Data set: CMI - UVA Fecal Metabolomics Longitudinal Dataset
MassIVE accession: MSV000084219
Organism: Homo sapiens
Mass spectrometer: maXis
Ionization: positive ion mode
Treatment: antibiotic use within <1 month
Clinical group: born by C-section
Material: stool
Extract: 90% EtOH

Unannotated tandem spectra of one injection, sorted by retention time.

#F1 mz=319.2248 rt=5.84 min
81.030: 6; 85.103: 7; 89.059: 19; 93.022: 5; 95.083: 5; 99.021: 5;
99.117: 8; 112.008: 8; 112.027: 17; 121.035: 6; 131.002: 17; 149.010: 7;
151.064: 7; 183.070: 6; 211.202: 10; 217.128: 20; 223.048: 9; 275.772: 6;
285.182: 5; 285.242: 5; 303.182: 8; 319.226: 100

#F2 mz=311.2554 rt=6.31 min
102.127: 5; 111.077: 4; 124.994: 4; 136.913: 4; 141.130: 4; 144.089: 4;
149.064: 13; 163.029: 5; 163.111: 5; 197.012: 7; 207.179: 4; 211.145: 7;
215.020: 4; 238.045: 7; 241.079: 4; 255.038: 6; 260.049: 9; 269.120: 4;
273.014: 7; 275.200: 4; 280.160: 5; 311.259: 100

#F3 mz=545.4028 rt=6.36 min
81.068: 1; 89.061: 2; 91.039: 1; 114.054: 1; 133.083: 2; 166.091: 1;
183.103: 2; 189.010: 1; 202.139: 1; 228.139: 1; 244.125: 1; 323.244: 1;
333.280: 1; 335.665: 1; 337.101: 2; 358.188: 1; 364.256: 1; 371.224: 1;
397.080: 1; 443.347: 1; 489.502: 1; 545.405: 100

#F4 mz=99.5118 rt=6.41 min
96.009: 9; 97.008: 100; 98.004: 18

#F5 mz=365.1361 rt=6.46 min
89.023: 6; 116.984: 3; 126.974: 5; 140.996: 3; 156.980: 6; 170.994: 7;
174.995: 6; 177.008: 4; 181.053: 3; 184.985: 4; 187.032: 3; 188.996: 4;
199.004: 3; 201.048: 3; 203.019: 5; 243.094: 4; 285.138: 5; 303.148: 7;
319.162: 7; 321.151: 10; 339.167: 15; 365.138: 100

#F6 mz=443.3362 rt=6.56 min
81.072: 5; 91.055: 5; 93.071: 4; 95.088: 5; 127.894: 4; 136.076: 4;
146.102: 5; 162.983: 5; 174.988: 6; 181.126: 5; 187.973: 4; 202.960: 5;
209.761: 4; 229.089: 4; 254.094: 5; 276.157: 5; 306.181: 6; 335.214: 5;
407.374: 5; 409.367: 4; 434.230: 5; 443.332: 100

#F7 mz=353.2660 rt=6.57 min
81.034: 3; 83.085: 4; 85.104: 4; 93.069: 10; 112.030: 6; 131.091: 3;
132.994: 3; 141.110: 3; 168.154: 3; 223.051: 4; 231.140: 9; 232.144: 8;
241.247: 3; 254.924: 3; 296.197: 4; 317.282: 3; 332.215: 4; 334.230: 3;
351.177: 3; 351.221: 7; 351.259: 6; 353.268: 100

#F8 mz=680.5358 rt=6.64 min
112.028: 5; 121.034: 1; 130.999: 1; 223.048: 2; 231.149: 1; 295.195: 1;
313.206: 1; 331.213: 2; 350.257: 21; 350.760: 8; 351.265: 3; 353.267: 100;
354.271: 13; 355.274: 1; 365.138: 2; 387.246: 1; 677.483: 2

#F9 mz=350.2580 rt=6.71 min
81.075: 24; 82.981: 49; 83.084: 38; 84.014: 22; 85.099: 35; 95.083: 52;
112.029: 42; 130.998: 25; 137.132: 39; 216.203: 24; 223.056: 40; 230.193: 25;
231.143: 100; 239.243: 63; 240.150: 25; 313.207: 66; 313.275: 84; 327.682: 22;
331.215: 97; 332.152: 23; 332.216: 25; 350.260: 91

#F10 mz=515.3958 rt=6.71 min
85.097: 3; 105.033: 4; 112.029: 4; 131.002: 7; 149.012: 3; 181.085: 3;
225.117: 3; 231.139: 4; 295.193: 9; 313.203: 12; 314.202: 3; 331.214: 14;
332.225: 6; 350.258: 100; 350.759: 45; 351.267: 6; 351.766: 4; 359.265: 3;
370.762: 3; 387.253: 4; 513.352: 3; 515.390: 28

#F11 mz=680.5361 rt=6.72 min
112.028: 1; 131.002: 2; 223.049: 2; 231.143: 1; 295.191: 1; 331.215: 2;
349.271: 1; 350.259: 12; 350.761: 7; 351.259: 1; 353.267: 100; 354.271: 17;
355.270: 1

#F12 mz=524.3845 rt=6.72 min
85.099: 25; 95.084: 39; 97.100: 22; 116.948: 19; 148.978: 21; 150.989: 20;
184.075: 18; 208.995: 25; 239.238: 73; 240.130: 44; 240.242: 33; 241.022: 19;
241.120: 28; 313.277: 100; 314.292: 17; 359.243: 20; 405.216: 60; 461.250: 20;
463.233: 20; 479.255: 68; 481.251: 24; 521.315: 33

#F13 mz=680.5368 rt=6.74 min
223.053: 1; 231.143: 1; 295.193: 2; 313.205: 2; 331.216: 2; 337.102: 1;
349.279: 1; 350.257: 12; 350.762: 5; 351.259: 2; 353.268: 100; 354.272: 14;
365.136: 4; 387.242: 1; 677.473: 2; 678.469: 1

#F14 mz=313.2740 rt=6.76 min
77.038: 12; 81.070: 4; 82.075: 6; 85.093: 8; 99.060: 4; 101.059: 4;
105.033: 25; 106.037: 4; 109.068: 6; 111.079: 6; 115.062: 6; 139.035: 5;
141.167: 7; 147.079: 8; 149.059: 100; 149.125: 4; 150.046: 6; 275.275: 4;
278.133: 5; 302.118: 4; 311.250: 8; 313.275: 53

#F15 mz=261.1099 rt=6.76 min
76.999: 11; 95.082: 15; 119.084: 10; 122.094: 11; 139.107: 11; 149.016: 12;
169.034: 19; 227.169: 8; 242.104: 12; 245.107: 14; 261.112: 100

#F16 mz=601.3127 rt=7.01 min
108.858: 1; 123.004: 1; 133.094: 2; 163.077: 1; 167.086: 2; 177.029: 2;
179.071: 4; 185.008: 2; 191.144: 1; 259.037: 4; 287.061: 1; 295.092: 1;
315.095: 4; 445.263: 1; 471.183: 2; 484.278: 1; 514.309: 1; 527.234: 2;
528.243: 2; 545.244: 5; 598.410: 2; 601.314: 100

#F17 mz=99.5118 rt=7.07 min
84.946: 13; 88.004: 41; 89.004: 7; 93.003: 8; 97.008: 100; 98.007: 18

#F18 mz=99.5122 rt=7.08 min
78.998: 11; 79.998: 12; 86.998: 8; 88.004: 30; 89.002: 9; 89.027: 11;
97.009: 100; 98.003: 8

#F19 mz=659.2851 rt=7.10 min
81.063: 6; 100.099: 7; 111.120: 6; 128.109: 11; 143.000: 6; 161.138: 7;
164.042: 7; 175.074: 6; 227.141: 6; 234.058: 7; 246.155: 6; 291.196: 6;
318.257: 8; 337.110: 6; 347.255: 6; 351.227: 9; 366.295: 6; 433.180: 6;
498.396: 6; 657.411: 10; 657.455: 31; 659.292: 100

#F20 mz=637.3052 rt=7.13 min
83.048: 2; 115.053: 2; 117.070: 2; 141.069: 4; 147.115: 13; 148.123: 3;
163.014: 4; 189.159: 2; 215.126: 2; 239.051: 2; 283.108: 2; 337.025: 33;
337.103: 2; 355.038: 2; 393.085: 15; 470.117: 3; 525.185: 9; 526.183: 3;
581.245: 69; 582.244: 23; 583.242: 2; 637.308: 100

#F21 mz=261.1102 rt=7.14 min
80.946: 6; 83.087: 12; 91.049: 3; 115.956: 7; 136.116: 11; 166.984: 6;
170.130: 12; 194.009: 3; 211.919: 9; 214.858: 5; 233.882: 6; 255.901: 10;
261.111: 100

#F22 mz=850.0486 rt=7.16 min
129.944: 5; 145.121: 4; 155.981: 3; 183.954: 4; 184.969: 3; 216.954: 5;
228.910: 9; 245.936: 8; 246.922: 4; 248.919: 7; 297.943: 5; 352.989: 4;
380.280: 5; 439.995: 4; 471.978: 3; 497.287: 4; 543.967: 4; 563.969: 6;
675.981: 12; 808.000: 100; 808.999: 15; 850.048: 14

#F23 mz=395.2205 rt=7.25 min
116.983: 25; 131.000: 28; 136.990: 12; 140.995: 16; 142.978: 13; 143.000: 24;
156.979: 15; 174.990: 39; 177.001: 25; 184.986: 12; 185.012: 19; 186.980: 13;
189.005: 46; 203.023: 13; 313.170: 27; 331.181: 34; 349.191: 64; 350.191: 12;
351.187: 25; 367.199: 100; 368.206: 19; 369.198: 22

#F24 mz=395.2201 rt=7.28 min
81.068: 17; 112.987: 17; 116.973: 23; 118.971: 17; 126.969: 37; 129.994: 23;
130.999: 28; 132.103: 22; 132.995: 23; 145.016: 22; 157.015: 19; 158.992: 17;
161.133: 19; 170.998: 26; 174.990: 70; 176.990: 23; 189.006: 51; 191.015: 20;
331.176: 93; 333.166: 19; 349.192: 61; 367.203: 100

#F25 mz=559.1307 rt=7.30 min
151.044: 5; 155.103: 6; 161.088: 5; 163.075: 4; 180.048: 4; 184.068: 6;
197.116: 5; 211.009: 4; 223.063: 5; 226.040: 5; 227.047: 4; 238.889: 4;
251.142: 4; 258.895: 5; 280.115: 5; 299.060: 7; 300.071: 4; 348.264: 4;
353.151: 7; 357.071: 8; 374.107: 4; 559.132: 100

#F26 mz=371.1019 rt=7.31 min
86.039: 18; 91.055: 23; 95.008: 24; 109.102: 19; 147.082: 24; 197.071: 16;
217.123: 22; 225.044: 29; 249.142: 17; 250.971: 20; 267.002: 41; 268.982: 26;
285.011: 100; 286.015: 25; 287.005: 38; 313.294: 17; 331.307: 39; 332.313: 26;
355.067: 85; 356.065: 25; 358.069: 19; 369.289: 24

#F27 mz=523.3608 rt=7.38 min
85.100: 1; 176.986: 1; 177.163: 2; 183.110: 1; 204.863: 1; 209.077: 2;
211.095: 6; 212.095: 1; 220.916: 1; 267.113: 1; 294.936: 2; 313.275: 2;
335.265: 1; 337.198: 1; 341.006: 2; 363.177: 1; 399.188: 3; 449.068: 2;
455.081: 1; 471.089: 1; 521.347: 14; 523.363: 100

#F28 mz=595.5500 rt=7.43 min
83.086: 9; 109.101: 9; 113.077: 11; 117.033: 10; 117.071: 10; 121.101: 8;
123.082: 11; 141.112: 8; 149.070: 8; 158.992: 10; 159.139: 9; 174.992: 15;
182.999: 10; 233.178: 11; 311.272: 11; 549.386: 9; 557.309: 8; 557.334: 9;
577.533: 17; 593.406: 9; 593.444: 10; 595.551: 100

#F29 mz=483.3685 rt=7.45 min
80.035: 6; 83.083: 14; 95.087: 14; 97.101: 18; 98.103: 7; 107.085: 9;
109.103: 7; 125.101: 12; 151.145: 5; 153.093: 7; 167.975: 5; 171.097: 7;
175.073: 5; 189.110: 16; 227.127: 9; 239.241: 6; 243.218: 5; 294.976: 6;
322.334: 5; 392.850: 5; 481.355: 15; 483.369: 100

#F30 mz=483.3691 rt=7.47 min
81.071: 15; 83.086: 18; 85.092: 12; 91.046: 11; 97.097: 11; 116.042: 11;
125.094: 22; 133.111: 10; 135.114: 11; 146.008: 13; 163.032: 11; 164.143: 12;
171.106: 26; 189.110: 22; 191.124: 12; 224.939: 12; 225.032: 10; 227.128: 18;
362.004: 11; 379.221: 11; 462.353: 12; 483.368: 100

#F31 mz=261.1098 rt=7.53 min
115.962: 4; 133.973: 12; 141.094: 13; 148.957: 9; 159.118: 10; 166.991: 12;
177.122: 10; 194.026: 10; 212.880: 10; 233.896: 10; 251.877: 5; 255.906: 14;
261.109: 100

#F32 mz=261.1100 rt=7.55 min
117.958: 6; 128.985: 8; 156.987: 7; 177.997: 7; 184.973: 11; 192.873: 18;
194.011: 9; 195.873: 7; 217.901: 7; 223.981: 9; 231.860: 12; 233.875: 10;
233.907: 10; 235.142: 11; 251.911: 9; 255.917: 5; 261.110: 100

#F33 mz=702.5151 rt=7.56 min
93.071: 5; 94.064: 8; 95.087: 7; 110.097: 6; 121.102: 5; 138.093: 21;
139.075: 8; 155.107: 5; 156.103: 24; 171.080: 6; 174.115: 6; 184.097: 5;
243.220: 5; 375.213: 6; 447.441: 6; 522.460: 11; 540.463: 100; 541.464: 44;
542.439: 9; 543.429: 5; 699.464: 5; 702.514: 20

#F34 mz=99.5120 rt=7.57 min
79.001: 15; 79.998: 16; 88.003: 77; 89.003: 8; 97.009: 100; 98.006: 44

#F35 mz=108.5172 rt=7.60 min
78.999: 54; 79.939: 16; 88.005: 62; 97.010: 100; 100.000: 15; 106.000: 20;
106.018: 37; 107.005: 15

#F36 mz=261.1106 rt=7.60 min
76.931: 9; 85.065: 9; 95.051: 11; 105.069: 6; 112.964: 5; 115.963: 8;
116.971: 6; 135.002: 8; 173.863: 10; 177.010: 9; 194.863: 4; 203.882: 6;
212.861: 8; 220.879: 9; 232.890: 9; 238.888: 7; 239.998: 7; 261.112: 100

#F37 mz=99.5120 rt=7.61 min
79.000: 15; 84.945: 5; 88.004: 26; 93.002: 9; 97.009: 100; 98.006: 8

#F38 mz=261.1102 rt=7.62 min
109.098: 10; 115.961: 11; 118.075: 11; 148.943: 6; 158.094: 7; 175.870: 9;
192.870: 6; 202.104: 9; 215.936: 6; 217.879: 8; 230.888: 9; 235.892: 6;
237.891: 5; 240.877: 6; 243.883: 11; 251.842: 5; 255.906: 6; 256.889: 11;
261.108: 100

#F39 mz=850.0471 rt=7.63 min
139.076: 4; 227.922: 6; 229.156: 4; 236.240: 6; 245.938: 6; 247.934: 4;
248.913: 6; 313.208: 4; 346.402: 4; 357.949: 5; 451.958: 6; 491.695: 4;
543.958: 8; 554.693: 4; 563.961: 9; 583.953: 4; 674.682: 4; 675.989: 7;
695.987: 5; 807.999: 100; 809.006: 15; 850.044: 18

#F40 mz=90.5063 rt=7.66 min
79.000: 24; 84.949: 22; 85.521: 27; 86.294: 12; 88.004: 100; 88.507: 54;
90.502: 16

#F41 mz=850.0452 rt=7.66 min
151.960: 3; 212.912: 4; 225.933: 5; 227.924: 4; 228.908: 7; 232.925: 3;
235.845: 3; 245.937: 13; 299.930: 4; 317.931: 4; 319.930: 4; 339.940: 6;
442.013: 4; 482.021: 3; 521.952: 3; 564.952: 3; 655.962: 4; 675.984: 8;
807.999: 100; 809.006: 12; 810.007: 5; 850.051: 6

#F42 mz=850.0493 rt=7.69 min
173.007: 4; 175.988: 4; 220.972: 3; 227.926: 4; 228.913: 3; 230.924: 3;
245.936: 9; 248.920: 7; 255.982: 3; 299.933: 3; 319.940: 3; 339.946: 4;
409.302: 3; 543.952: 6; 655.970: 6; 675.542: 3; 675.990: 7; 693.985: 4;
808.002: 100; 809.004: 24; 810.037: 3; 850.049: 12

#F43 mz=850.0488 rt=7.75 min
118.088: 4; 129.943: 4; 225.927: 4; 227.918: 7; 243.939: 5; 245.127: 4;
245.932: 4; 248.911: 5; 250.912: 5; 256.971: 4; 299.932: 7; 319.935: 7;
359.949: 4; 407.302: 9; 563.966: 6; 655.973: 10; 675.975: 11; 676.973: 6;
807.999: 100; 809.001: 22; 831.600: 5; 850.045: 13

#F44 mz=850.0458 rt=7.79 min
99.080: 4; 131.959: 4; 153.000: 6; 156.079: 5; 165.941: 5; 172.995: 4;
175.990: 7; 243.949: 5; 245.937: 15; 248.918: 4; 299.914: 4; 466.425: 4;
494.013: 4; 543.960: 8; 563.960: 11; 583.976: 5; 655.988: 5; 675.978: 11;
706.500: 4; 807.997: 100; 808.998: 31; 850.048: 7

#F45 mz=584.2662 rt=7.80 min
178.063: 3; 194.094: 3; 196.097: 3; 197.109: 3; 211.087: 9; 212.129: 4;
224.100: 5; 225.101: 5; 226.109: 4; 227.117: 4; 239.118: 6; 240.126: 3;
257.128: 3; 271.147: 9; 283.105: 4; 285.127: 3; 286.132: 22; 299.094: 3;
299.140: 100; 300.143: 17; 301.149: 3; 584.264: 15

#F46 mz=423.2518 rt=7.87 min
109.105: 19; 153.003: 14; 155.010: 58; 174.990: 23; 177.009: 20; 185.006: 14;
187.005: 15; 189.006: 18; 199.001: 15; 223.101: 16; 265.108: 14; 341.190: 17;
343.201: 14; 359.212: 45; 361.202: 23; 363.210: 14; 377.218: 47; 378.224: 29;
395.232: 100; 396.237: 16; 397.224: 30; 407.369: 16

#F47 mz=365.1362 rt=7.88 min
85.105: 4; 93.034: 2; 93.073: 3; 111.080: 4; 137.068: 2; 142.999: 2;
153.136: 3; 155.882: 2; 156.078: 3; 171.116: 3; 183.118: 3; 184.968: 2;
195.179: 2; 197.105: 3; 205.001: 2; 209.081: 2; 243.100: 6; 263.125: 2;
268.279: 2; 282.979: 2; 285.286: 2; 365.138: 100

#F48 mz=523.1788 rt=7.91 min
75.934: 17; 122.980: 22; 124.973: 19; 139.146: 16; 149.127: 16; 163.077: 22;
171.016: 17; 187.998: 17; 213.887: 17; 239.081: 21; 312.990: 17; 316.980: 26;
341.828: 17; 342.974: 30; 353.059: 18; 381.010: 19; 437.104: 26; 441.111: 17;
455.102: 18; 457.107: 22; 521.306: 100; 521.431: 16

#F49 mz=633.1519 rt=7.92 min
211.136: 3; 223.062: 9; 224.073: 4; 225.044: 5; 225.056: 5; 250.981: 3;
268.987: 3; 277.214: 5; 285.011: 4; 286.012: 4; 313.352: 3; 355.071: 10;
356.069: 4; 357.078: 7; 373.104: 14; 377.312: 3; 414.301: 5; 431.090: 3;
445.131: 4; 495.491: 4; 631.436: 4; 633.152: 100

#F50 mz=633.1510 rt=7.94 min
152.122: 7; 173.095: 6; 207.032: 5; 215.193: 7; 223.062: 6; 225.043: 8;
227.037: 6; 229.041: 6; 239.056: 6; 267.996: 6; 268.990: 6; 282.045: 7;
285.018: 6; 305.182: 5; 319.247: 6; 356.071: 10; 357.061: 12; 373.095: 9;
374.115: 5; 414.399: 5; 631.445: 6; 633.150: 100

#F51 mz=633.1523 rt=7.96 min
85.102: 18; 128.014: 22; 131.090: 16; 187.079: 19; 194.995: 22; 223.056: 16;
225.047: 27; 257.233: 22; 300.060: 19; 317.172: 20; 331.194: 18; 355.075: 18;
357.073: 30; 373.097: 32; 381.234: 17; 382.254: 23; 612.516: 16; 629.444: 31;
629.553: 18; 631.522: 27; 631.564: 17; 633.147: 100

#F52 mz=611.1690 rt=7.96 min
119.084: 13; 207.029: 17; 225.044: 47; 225.072: 28; 265.023: 14; 268.002: 17;
268.981: 13; 285.012: 36; 287.007: 25; 299.063: 28; 355.072: 98; 356.068: 51;
357.075: 24; 359.030: 32; 371.101: 51; 372.106: 28; 373.086: 22; 429.086: 22;
430.088: 18; 443.256: 23; 445.122: 18; 609.362: 100

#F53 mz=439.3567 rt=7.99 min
81.069: 4; 94.075: 3; 95.086: 9; 111.081: 4; 120.912: 4; 133.095: 6;
135.078: 4; 135.117: 7; 137.133: 6; 157.101: 3; 159.116: 5; 160.112: 4;
161.133: 4; 170.110: 4; 173.094: 4; 175.149: 6; 178.079: 4; 203.140: 4;
215.172: 5; 217.194: 4; 233.193: 4; 439.359: 100

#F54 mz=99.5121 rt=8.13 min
79.000: 12; 83.998: 8; 88.004: 54; 89.001: 7; 96.944: 6; 97.009: 100;
97.052: 4; 97.955: 6; 98.008: 34

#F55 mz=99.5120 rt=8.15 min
78.998: 5; 83.996: 17; 88.005: 100; 89.000: 10; 97.008: 59; 97.951: 14

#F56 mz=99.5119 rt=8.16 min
79.000: 16; 84.907: 6; 88.004: 86; 90.005: 9; 97.009: 100; 98.008: 38

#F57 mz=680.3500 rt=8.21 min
147.020: 11; 159.081: 11; 175.017: 11; 186.129: 12; 215.144: 14; 223.053: 35;
241.067: 13; 247.830: 12; 271.202: 13; 279.116: 27; 337.101: 35; 351.208: 12;
365.138: 65; 366.138: 11; 397.054: 13; 453.123: 13; 510.190: 13; 538.522: 16;
565.250: 46; 621.311: 100; 622.316: 15; 643.298: 18

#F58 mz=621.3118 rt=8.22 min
122.991: 31; 185.948: 35; 215.145: 60; 223.052: 100; 227.928: 40; 228.910: 42;
229.919: 29; 243.940: 48; 244.926: 25; 245.937: 58; 246.922: 32; 247.936: 25;
279.113: 53; 287.950: 26; 331.957: 40; 335.182: 48; 393.972: 31; 453.125: 38;
509.199: 52; 540.003: 54; 565.253: 46; 566.243: 25

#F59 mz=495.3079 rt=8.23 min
95.084: 7; 109.073: 6; 113.129: 7; 133.103: 6; 154.002: 6; 154.122: 7;
157.103: 6; 177.124: 7; 203.855: 6; 226.139: 6; 268.007: 6; 336.163: 6;
337.123: 10; 357.116: 6; 419.238: 7; 430.709: 6; 432.695: 6; 434.310: 6;
492.389: 7; 493.311: 17; 493.363: 6; 495.313: 100

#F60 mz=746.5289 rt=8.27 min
81.029: 23; 99.083: 23; 108.084: 19; 117.090: 73; 157.101: 44; 157.125: 25;
175.130: 24; 186.127: 100; 193.124: 20; 291.227: 25; 331.214: 26; 371.245: 21;
389.251: 49; 390.255: 25; 447.295: 41; 505.338: 59; 563.382: 21; 621.412: 64;
687.114: 24; 743.467: 27; 744.838: 45; 744.872: 35

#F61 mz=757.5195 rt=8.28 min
93.068: 4; 97.098: 4; 99.080: 6; 107.088: 3; 117.088: 4; 166.131: 3;
169.070: 2; 184.071: 8; 185.076: 4; 217.116: 3; 233.177: 3; 235.176: 3;
273.219: 3; 337.094: 4; 379.733: 2; 389.253: 3; 467.773: 2; 505.307: 3;
621.413: 3; 737.485: 3; 755.497: 3; 757.518: 100

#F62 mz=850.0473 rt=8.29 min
164.958: 5; 167.938: 4; 185.950: 3; 227.930: 7; 228.908: 5; 245.935: 6;
247.932: 3; 248.915: 5; 299.927: 4; 319.935: 5; 348.971: 4; 523.952: 3;
533.379: 3; 543.966: 4; 563.970: 4; 583.996: 3; 675.974: 8; 807.889: 3;
808.003: 100; 809.004: 17; 809.998: 4; 850.050: 10

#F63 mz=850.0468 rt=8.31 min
153.005: 3; 154.996: 3; 173.987: 3; 175.984: 3; 227.926: 5; 228.913: 4;
232.918: 4; 236.958: 4; 245.937: 5; 246.918: 5; 247.928: 5; 250.907: 4;
288.000: 3; 319.934: 6; 429.370: 3; 563.969: 6; 583.976: 5; 675.973: 16;
676.968: 4; 808.000: 100; 808.994: 12; 850.057: 6
